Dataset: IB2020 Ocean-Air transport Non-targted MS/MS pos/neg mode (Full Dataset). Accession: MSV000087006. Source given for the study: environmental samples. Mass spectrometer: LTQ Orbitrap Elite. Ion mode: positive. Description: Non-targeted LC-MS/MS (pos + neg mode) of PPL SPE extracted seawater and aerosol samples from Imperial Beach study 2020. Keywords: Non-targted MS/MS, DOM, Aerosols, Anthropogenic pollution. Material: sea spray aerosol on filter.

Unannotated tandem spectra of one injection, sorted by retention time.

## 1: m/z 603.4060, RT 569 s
over 25%: [603.4062]
up to 5%: [561.3572]

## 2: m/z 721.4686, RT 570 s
over 25%: [721.4682]
up to 5%: [371.1623 372.1641]

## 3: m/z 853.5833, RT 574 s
over 25%: [853.5820]

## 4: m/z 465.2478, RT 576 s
over 25%: [385.2783]
5 to 25%: [109.0997 123.0793 359.2638 397.1087 455.9944 460.1654]
up to 5%: [107.0841 145.0998 169.0846 179.0904 189.1265 268.1307 289.8757]

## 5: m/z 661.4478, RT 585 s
over 25%: [661.4482]
up to 5%: [619.3954]

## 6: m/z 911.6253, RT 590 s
over 25%: [911.6234]
up to 5%: [316.8503 415.3242 903.6354]

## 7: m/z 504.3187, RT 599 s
over 25%: [89.0594 107.0853 109.1009 114.8683 133.0855 135.0796 165.0919 293.3146 318.7054 411.2431 429.2726 465.5002 472.2458 486.3605]

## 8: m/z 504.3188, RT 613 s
over 25%: [95.0854 108.1489 109.1012 117.0906 121.1009 123.0805 123.1164 133.1025 135.1165 139.0741 273.8304 326.2510 327.8603 446.3304]

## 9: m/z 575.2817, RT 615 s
over 25%: [575.2831]
up to 5%: [455.3334 456.3359 495.3258]

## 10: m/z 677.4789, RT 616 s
over 25%: [677.4789]

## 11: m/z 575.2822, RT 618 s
over 25%: [575.2831]
up to 5%: [455.3331 456.3360 495.3252]

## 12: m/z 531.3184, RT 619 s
over 25%: [531.3854]
up to 5%: [530.3749]

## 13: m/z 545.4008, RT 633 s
over 25%: [545.4008]
up to 5%: [544.3889]

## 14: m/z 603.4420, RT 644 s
over 25%: [603.4418]

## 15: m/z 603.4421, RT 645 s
over 25%: [603.4421]

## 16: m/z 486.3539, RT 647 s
over 25%: [67.9029 85.1008 89.0598 101.1185 107.0256 113.0810 127.8347 151.0521 258.0394 260.1289 479.9993]

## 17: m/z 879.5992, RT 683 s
over 25%: [469.3484 799.6429]
5 to 25%: [381.2925 879.5961]
up to 5%: [89.0592 107.0849 120.1364 207.1395 235.8744 236.7692 385.8396 421.7105 684.1459 828.8078]

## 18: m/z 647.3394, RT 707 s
over 25%: [647.3387]
up to 5%: [527.3898 528.3929]

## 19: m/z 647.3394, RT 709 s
over 25%: [647.3391]
up to 5%: [527.3901 528.3943]

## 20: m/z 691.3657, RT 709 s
over 25%: [691.3654]
up to 5%: [571.4160 572.4171]

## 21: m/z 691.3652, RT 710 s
over 25%: [691.3646]
up to 5%: [571.4154 572.4194]

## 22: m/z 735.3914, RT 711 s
over 25%: [735.3910]
up to 5%: [615.4417 616.4442]

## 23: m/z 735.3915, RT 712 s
over 25%: [735.3920]
up to 5%: [615.4437 616.4475]

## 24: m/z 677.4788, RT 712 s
over 25%: [677.4783]
5 to 25%: [677.3466]

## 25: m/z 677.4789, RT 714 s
over 25%: [677.4775]
up to 5%: [557.4036]

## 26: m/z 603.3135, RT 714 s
over 25%: [603.3132]
up to 5%: [483.3646 484.3655 523.3574 545.4498]

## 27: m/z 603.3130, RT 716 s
over 25%: [603.3132]
up to 5%: [483.3642 484.3667 523.3597 545.4473]

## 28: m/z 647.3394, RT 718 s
over 25%: [647.3309]
up to 5%: [527.3905 528.3918]

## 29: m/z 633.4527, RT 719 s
over 25%: [633.4520]
up to 5%: [513.3759]

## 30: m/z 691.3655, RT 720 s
over 25%: [691.3585]
up to 5%: [571.4160 572.4187]

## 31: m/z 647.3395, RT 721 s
over 25%: [647.3395]
up to 5%: [527.3889 528.3879 567.3798]

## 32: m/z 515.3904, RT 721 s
over 25%: [515.3868]
5 to 25%: [515.2684 515.4425]

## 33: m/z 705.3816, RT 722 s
over 25%: [705.3805]
up to 5%: [585.4313 586.4329]

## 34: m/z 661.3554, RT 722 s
over 25%: [661.3543]
up to 5%: [541.4056 542.4075 581.3954]

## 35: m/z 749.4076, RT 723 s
over 25%: [749.4064]
up to 5%: [385.1779 386.1800 387.1785 629.4556 630.4537]

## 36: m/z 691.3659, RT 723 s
over 25%: [571.4160 572.4194]
5 to 25%: [611.3942]

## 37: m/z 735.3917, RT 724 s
over 25%: [735.3927]
up to 5%: [615.4421 616.4432]

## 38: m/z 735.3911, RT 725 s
over 25%: [735.3924]
up to 5%: [615.4405 616.4412]

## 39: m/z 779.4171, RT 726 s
over 25%: [779.4176]
up to 5%: [74.0517 155.8491 203.0471 261.2906 302.0808 450.1276 463.7451 522.7051 531.3617 659.4609 660.4810 746.8317]

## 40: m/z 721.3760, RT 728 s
over 25%: [721.3668]
up to 5%: [114.0365 121.0154 212.1145 302.1053 311.3068 352.1443 385.1749 413.0618 481.7874 601.4204 602.4246 632.9978 681.2271]

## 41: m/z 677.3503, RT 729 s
over 25%: [677.3423]
up to 5%: [50.9358 55.9912 56.0197 81.9225 91.9648 125.8763 251.3181 302.9399 507.8695 509.2404 557.4017]

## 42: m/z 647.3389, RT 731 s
over 25%: [647.3390]
up to 5%: [527.3889 528.3940 567.3822]

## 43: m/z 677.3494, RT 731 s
over 25%: [677.3424]
up to 5%: [105.9211 196.0164 341.9565 387.2305 413.8014 423.2180 557.3995 558.4047 589.1982 661.4479]

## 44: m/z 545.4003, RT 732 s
over 25%: [545.3987]
up to 5%: [142.9375]

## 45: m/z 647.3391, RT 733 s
over 25%: [647.3388]
up to 5%: [527.3916 528.3914 589.5056]

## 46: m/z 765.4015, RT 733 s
over 25%: [765.4030]
up to 5%: [62.8874 64.0000 66.0482 120.8933 123.0412 507.5031 575.3671 642.7729 645.4498]

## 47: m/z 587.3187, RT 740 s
over 25%: [587.3185]
up to 5%: [123.0413 467.3681 468.3718 499.4838 507.3598 525.4964 529.4531 569.4865]

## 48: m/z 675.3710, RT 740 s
over 25%: [675.3698]
up to 5%: [140.1283 555.4189]

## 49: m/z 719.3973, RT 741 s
over 25%: [719.3968]
up to 5%: [60.9083 76.9959 163.0308 168.0279 239.7467 320.1561 335.9224 456.1566 599.4467 627.1287 643.0136 649.0684]

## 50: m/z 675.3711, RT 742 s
over 25%: [675.3695]
up to 5%: [555.4236 561.1943 595.4125 667.0436]

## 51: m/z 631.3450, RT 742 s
over 25%: [631.3450]
up to 5%: [117.8984 181.0825 459.4128 473.4289 511.3934 512.3947 529.4520 551.3835 557.4875 571.4977 573.4804 613.5367]

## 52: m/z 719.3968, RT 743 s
over 25%: [719.3959]
up to 5%: [274.7670 301.0511 599.4473]

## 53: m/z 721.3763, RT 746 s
over 25%: [721.3773]
up to 5%: [123.0408 127.8322 137.1256 168.9518 187.8472 325.0173 343.3259 397.2705 419.9290 583.9362 601.4274 602.4217 647.9139]

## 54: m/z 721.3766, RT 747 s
over 25%: [721.3777]
up to 5%: [112.0967 137.0576 168.2090 181.8557 265.7106 343.6562 397.2749 437.8546 439.8716 489.8216 559.9038 601.4289 619.3831]

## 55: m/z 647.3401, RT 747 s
over 25%: [647.3392]
5 to 25%: [535.2951 591.3584]
up to 5%: [85.0641 142.9380 205.9514 317.3529 318.1652 463.0597 479.2322 527.3893 528.3900 573.4984 589.5067]

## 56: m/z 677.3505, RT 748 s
over 25%: [677.3408]
up to 5%: [82.9807 123.0411 197.0788 232.7441 320.7114 321.8540 332.9922 402.0990 406.9283 477.4799 524.9385 557.3948 603.5176]

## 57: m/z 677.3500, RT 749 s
over 25%: [677.3399]
up to 5%: [75.0680 81.0914 156.8746 163.0014 196.0220 215.9804 235.0893 314.2670 413.8389 507.6926 509.2400 557.4030 603.5217]

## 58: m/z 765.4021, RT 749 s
over 25%: [765.4025]
up to 5%: [118.1192 123.0411 168.1958 178.8483 255.1180 447.0443 475.0951 555.2226 568.2845 611.7825 612.7379 645.4487 743.5293]

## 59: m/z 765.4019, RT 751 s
over 25%: [765.4028]
up to 5%: [56.0551 61.9793 84.9788 92.8843 137.0572 180.0994 183.0631 251.7927 275.0300 287.8412 360.1154 639.3675 645.4474]

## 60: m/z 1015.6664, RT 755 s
over 25%: [605.3630 1015.6647]
5 to 25%: [199.0601 323.1837 511.7120 523.6276 715.4678 887.5318]
up to 5%: [140.8309 146.9042 210.9461 361.7547 477.2420 566.4612]
